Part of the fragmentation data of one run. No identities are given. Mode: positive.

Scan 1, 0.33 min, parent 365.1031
mz <- c(57.031, 76.060, 98.997, 103.000, 106.982, 110.970, 126.944, 128.069, 136.059, 142.928, 144.934, 147.088, 159.925, 160.060)
ab <- c(35, 3, 28, 28, 33, 26, 51, 9, 100, 11, 30, 48, 51, 31)

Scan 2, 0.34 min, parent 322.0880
mz <- c(53.038, 53.045, 54.044, 55.056, 55.934, 56.963, 61.027, 62.981, 68.962, 69.034, 69.950, 70.939, 70.956, 72.940, 82.954, 82.976, 84.960, 86.953, 86.999, 98.952, 114.950)
ab <- c(57, 17, 14, 26, 6, 96, 46, 26, 4, 100, 45, 20, 25, 30, 16, 21, 14, 28, 44, 12, 8)

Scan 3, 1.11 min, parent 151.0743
mz <- c(51.017, 52.998, 53.032, 53.941, 55.929, 61.001, 62.009, 63.016, 65.032, 70.056, 74.004, 77.031, 81.026)
ab <- c(92, 27, 52, 5, 28, 31, 36, 100, 8, 34, 12, 52, 26)

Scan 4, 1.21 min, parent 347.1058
mz <- c(56.953, 77.017, 77.940, 78.996, 79.035, 91.033, 106.037, 120.043, 120.919, 128.024, 129.039, 130.029, 132.857, 143.031, 155.029, 204.950, 227.979, 241.017)
ab <- c(11, 63, 30, 85, 21, 73, 100, 53, 38, 50, 29, 89, 27, 34, 25, 29, 40, 5)

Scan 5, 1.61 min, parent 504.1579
mz <- c(81.069, 89.037, 96.054, 98.059, 105.066, 117.065, 118.062, 125.070, 137.067, 142.081, 144.077, 157.068, 166.869, 171.056, 173.051, 180.077, 185.069, 204.085, 235.075, 249.111, 265.105, 401.121)
ab <- c(16, 22, 35, 9, 16, 10, 11, 38, 35, 14, 17, 10, 16, 100, 21, 10, 21, 24, 29, 23, 13, 12)

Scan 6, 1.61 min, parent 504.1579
mz <- c(84.068, 86.087, 91.042, 117.037, 123.027, 125.030, 125.050, 140.045, 155.062, 156.058, 159.066, 171.036, 172.032, 173.032, 175.019, 176.037, 177.028, 178.051, 206.056, 212.103, 221.065, 296.081)
ab <- c(12, 24, 22, 13, 13, 16, 22, 28, 18, 12, 12, 100, 28, 29, 16, 24, 20, 12, 12, 12, 17, 11)

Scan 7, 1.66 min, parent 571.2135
mz <- c(55.928, 57.028, 79.046, 111.032, 140.050, 152.010, 158.015, 174.008, 182.063, 197.996, 234.049, 243.084, 246.070, 308.085, 317.096, 323.043, 409.116, 415.211, 472.211)
ab <- c(17, 100, 44, 60, 64, 37, 22, 18, 35, 52, 54, 14, 47, 30, 17, 5, 34, 14, 44)

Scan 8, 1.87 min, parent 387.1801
mz <- c(51.017, 56.936, 65.031, 69.028, 77.030, 78.034, 79.045, 80.048, 91.044, 93.060, 94.064, 103.041, 105.058, 106.061, 107.034, 109.992, 120.034, 132.065, 157.043, 166.055, 183.069, 242.062)
ab <- c(2, 2, 6, 2, 51, 5, 54, 5, 12, 2, 3, 18, 100, 11, 2, 3, 3, 2, 3, 4, 2, 2)

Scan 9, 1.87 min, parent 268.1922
mz <- c(51.017, 53.032, 64.012, 66.039, 72.990, 77.029, 80.043, 91.043, 93.046, 107.051, 115.042, 117.043, 118.052, 127.039, 128.048, 139.038, 167.051, 168.058, 182.063, 184.070, 191.054, 266.053)
ab <- c(53, 63, 30, 45, 22, 46, 33, 47, 81, 25, 45, 22, 58, 23, 51, 38, 89, 100, 28, 23, 29, 38)

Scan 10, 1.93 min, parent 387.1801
mz <- c(51.017, 69.026, 77.030, 78.033, 79.045, 80.047, 91.044, 103.042, 104.047, 105.058, 106.061)
ab <- c(2, 4, 57, 5, 47, 3, 10, 27, 5, 100, 5)

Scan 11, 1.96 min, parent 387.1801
mz <- c(51.016, 77.029, 78.034, 79.045, 91.045, 93.060, 103.042, 105.058, 106.061)
ab <- c(3, 58, 6, 41, 11, 7, 22, 100, 12)

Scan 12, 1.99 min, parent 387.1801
mz <- c(51.018, 53.033, 65.031, 75.016, 77.030, 78.032, 79.044, 80.047, 85.018, 88.011, 91.042, 92.050, 93.060, 103.042, 104.043, 105.058, 106.059)
ab <- c(4, 3, 9, 2, 56, 6, 42, 7, 4, 5, 12, 2, 5, 23, 2, 100, 14)

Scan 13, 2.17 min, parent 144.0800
mz <- c(50.012, 51.023, 61.009, 62.014, 63.021, 64.026, 65.036, 74.011, 77.021, 77.036, 78.031, 89.036, 90.040, 114.044, 115.053)
ab <- c(26, 100, 6, 54, 29, 23, 29, 16, 10, 21, 5, 54, 18, 11, 14)

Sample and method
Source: Antarctic bacteria
MS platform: Agilent QTOF
Medium: YES
Dataset: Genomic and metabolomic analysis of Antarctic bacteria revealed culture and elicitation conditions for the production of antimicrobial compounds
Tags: Metabolome, Antarctic, Bacteria
MassIVE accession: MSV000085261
